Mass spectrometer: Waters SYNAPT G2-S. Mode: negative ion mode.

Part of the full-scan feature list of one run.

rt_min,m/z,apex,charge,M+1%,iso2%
7.69,341.107,2.1e2,-,-,-
7.72,536.259,5.5e2,-,-,-
7.72,223.170,5.2e2,-,-,-
7.72,275.095,5.1e2,-,-,-
7.72,792.391,3.3e2,-,-,-
7.74,272.060,2.2e2,-,-,-
7.75,301.156,6.7e2,-,-,-
7.75,378.011,2.3e2,-,-,-
7.77,351.181,1.6e3,-,-,-
7.77,301.158,6.9e2,-,-,-
7.77,271.190,3.1e2,-,-,-
7.77,253.108,2.8e2,-,-,-
7.79,293.139,3.6e3,1,16,4
7.79,793.400,1.4e3,1,46,15
7.79,469.181,8.9e2,-,-,-
7.79,791.383,7.4e2,-,-,-
7.79,359.207,6.9e2,-,-,-
7.79,810.400,3.5e2,-,-,-
7.79,417.194,3.4e2,-,-,-
7.80,505.173,8.4e2,-,-,-
7.82,953.438,6.4e2,-,-,-
7.82,323.021,2.8e2,-,-,-
7.82,321.040,2.6e2,-,-,-
7.84,268.037,6.3e2,-,-,-
7.84,529.067,2.9e2,-,-,-
7.84,323.024,2.5e2,-,-,-
7.86,283.060,2.5e3,1,17,-
7.86,398.125,4.7e2,-,-,-
7.86,296.097,3.4e2,-,-,-
7.86,953.449,2.2e2,-,-,-
7.87,313.238,3.7e3,-,-,-
7.90,303.126,9.3e2,-,-,-
7.90,199.996,6.7e2,2,37,-
7.92,311.223,1.8e3,1,17,-
7.92,355.124,7.2e2,-,-,-
7.92,547.017,5.0e2,1,35,-
7.92,954.441,4.0e2,-,-,-
7.92,363.183,3.4e2,-,-,-
7.94,351.181,1.3e3,1,25,-
7.94,361.078,1.1e3,1,24,20
7.94,377.196,7.1e2,-,-,-
7.94,351.017,4.0e2,-,-,-
7.94,337.166,2.9e2,-,-,-
7.95,895.401,4.4e2,-,-,-
7.95,777.367,3.9e2,-,-,-
7.97,335.187,2.7e3,1,26,-
7.97,721.366,1.1e3,-,-,-
7.97,305.141,5.9e2,-,-,-
7.97,809.395,3.8e2,-,-,-
7.97,328.158,3.6e2,-,-,-
7.99,259.063,3.3e2,-,-,-
7.99,499.219,3.3e2,-,-,-
7.99,350.007,2.4e2,-,-,-
8.00,800.387,3.9e3,-,-,-
8.00,350.033,2.9e2,-,-,-
8.00,375.183,2.5e2,-,-,-
8.02,631.386,3.2e3,1,36,-
8.02,275.058,5.6e2,-,-,-
8.02,541.030,5.4e2,-,-,-
8.02,321.047,2.8e2,-,-,-
8.04,237.113,1.8e3,1,17,-
8.04,313.238,6.9e2,-,-,-
8.04,275.062,4.2e2,-,-,-
8.04,896.398,2.1e2,-,-,-
8.06,315.254,1.5e3,-,-,-
8.06,445.223,1.1e3,-,-,-
8.06,377.198,4.6e2,-,-,-
8.06,185.117,2.6e2,-,-,-
8.08,365.196,5.4e2,-,-,-
8.10,293.212,3.7e3,-,-,-
8.10,209.085,1.0e3,1,11,-
8.10,343.250,3.7e2,-,-,-
8.12,117.928,3.1e2,-,-,-
8.12,269.213,3.0e2,-,-,-
8.14,498.320,1.9e3,-,-,-
8.14,702.281,9.5e2,1,38,19
8.14,377.160,5.0e2,1,33,-
8.14,794.402,3.5e2,-,-,-
8.14,374.169,2.7e2,-,-,-
8.15,538.316,4.0e3,-,-,-
8.15,315.254,3.3e3,-,-,-
8.15,309.207,3.8e2,-,-,-
8.17,355.248,2.5e3,-,-,-
8.17,638.333,2.4e3,1,34,-
8.17,295.227,1.3e3,-,-,-
8.17,333.171,1.1e3,-,-,-
8.17,777.376,3.1e2,-,-,-
8.19,351.182,1.3e3,-,-,-
8.19,345.135,3.0e2,-,-,-
8.19,218.996,2.9e2,-,-,-
8.20,476.278,4.1e3,-,-,-
8.20,387.093,5.7e2,1,20,-
8.20,390.139,3.6e2,-,-,-
8.20,347.185,3.0e2,-,-,-
8.22,365.196,7.4e2,-,-,-
8.22,271.228,6.2e2,-,-,-
8.22,390.143,3.1e2,-,-,-
8.22,189.039,2.4e2,-,-,-
8.22,225.076,2.3e2,-,-,-
8.22,393.192,2.2e2,-,-,-
8.22,317.139,2.2e2,-,-,-
8.24,181.087,3.1e2,-,-,-
8.24,778.378,2.2e2,-,-,-
8.27,612.331,1.9e3,-,-,-
8.27,792.393,4.3e2,-,-,-
8.27,334.174,2.8e2,-,-,-
8.27,328.157,2.3e2,-,-,-
8.28,498.289,2.3e3,1,36,13
8.28,524.336,8.6e2,-,-,-
8.28,391.177,5.3e2,-,-,-
8.28,939.425,3.1e2,-,-,-
8.28,445.076,3.0e2,-,-,-
8.28,153.019,2.9e2,-,-,-
8.30,500.279,1.2e3,-,-,-
8.30,391.174,4.0e2,-,-,-
8.30,526.039,3.1e2,-,-,-
8.30,413.166,2.3e2,-,-,-
8.32,279.232,2.6e3,-,-,-
8.32,307.155,1.6e3,1,20,-
8.32,588.334,1.4e3,-,-,-
8.32,249.113,1.1e3,-,-,-
8.32,278.915,2.7e2,-,-,-
8.32,341.005,2.2e2,-,-,-
8.34,112.985,8.0e2,-,-,-
8.34,648.292,6.3e2,-,-,-
8.35,271.228,8.5e2,-,-,-
8.35,412.141,7.9e2,1,19,-
8.37,444.079,3.9e2,-,-,-
8.37,802.398,3.3e2,-,-,-
8.37,347.157,2.3e2,-,-,-
8.37,187.096,2.0e2,-,-,-
8.39,337.238,9.3e2,-,-,-
8.40,269.213,3.5e2,-,-,-
8.40,311.167,2.1e2,-,-,-
8.42,614.330,8.3e2,-,-,-
8.45,365.197,6.7e2,-,-,-
8.45,452.313,4.2e2,-,-,-
8.45,649.341,3.0e2,-,-,-
8.45,464.279,2.7e2,-,-,-
8.45,815.384,2.6e2,-,-,-
8.47,480.310,2.7e3,-,-,-
8.47,550.356,4.4e2,-,-,-
8.47,301.145,3.7e2,-,-,-
8.47,343.228,2.4e2,-,-,-
8.47,939.426,2.3e2,1,76,-
8.48,367.212,4.7e2,-,-,-
8.50,293.212,3.3e3,1,20,-
8.50,595.290,1.2e3,1,32,-
8.50,342.138,1.1e3,1,33,-
8.50,373.166,9.6e2,-,-,-
8.52,363.181,1.4e3,1,30,-
8.52,319.154,2.7e2,-,-,-
8.55,699.380,2.5e3,-,-,-
8.55,297.243,2.4e3,1,25,-
8.55,313.239,7.0e2,-,-,-
8.55,194.905,2.1e2,-,-,-
8.57,263.128,4.7e2,-,-,-
8.57,371.242,3.9e2,-,-,-
8.57,365.199,3.1e2,-,-,-
8.57,374.168,3.1e2,-,-,-
8.59,255.233,1.8e3,-,-,-
8.59,112.985,9.0e2,-,-,-
8.59,520.266,6.2e2,-,-,-
8.59,343.249,2.2e2,-,-,-
8.60,608.319,3.2e3,-,-,-
8.60,251.129,2.2e3,1,24,-
8.60,566.348,1.8e3,-,-,-
8.63,447.133,4.0e2,-,-,-
8.67,530.291,7.0e2,-,-,-
8.70,269.212,4.9e2,-,-,-
8.70,956.458,3.5e2,-,-,-
8.70,357.143,2.7e2,-,-,-
8.72,478.295,4.4e3,1,27,-
8.72,112.985,3.2e2,-,-,-
8.74,634.335,1.2e3,-,-,-
8.74,130.041,2.8e2,-,-,-
8.74,379.215,2.5e2,-,-,-
8.75,447.137,2.7e2,-,-,-
8.75,269.045,2.2e2,-,-,-
8.77,395.152,6.6e2,-,-,-
8.77,377.245,2.6e2,-,-,-
8.79,295.227,3.1e3,1,21,-
8.79,529.302,8.7e2,-,-,-
8.82,955.454,9.3e2,-,-,-
8.82,815.384,2.4e2,-,-,-
8.82,499.174,2.3e2,-,-,-
8.83,373.202,7.0e2,-,-,-
8.83,792.395,3.1e2,-,-,-
8.83,367.246,3.0e2,-,-,-
8.83,499.221,2.9e2,-,-,-
8.83,501.230,2.7e2,-,-,-
8.85,299.096,1.0e3,-,-,-
8.85,140.939,2.5e2,-,-,-
8.88,552.367,3.5e3,1,31,-
8.88,492.347,1.6e3,-,-,-
8.88,791.387,7.1e2,-,-,-
8.88,429.264,3.4e2,-,-,-
8.90,554.348,7.0e2,-,-,-
8.90,956.454,4.8e2,-,-,-
8.90,165.979,2.7e2,-,-,-
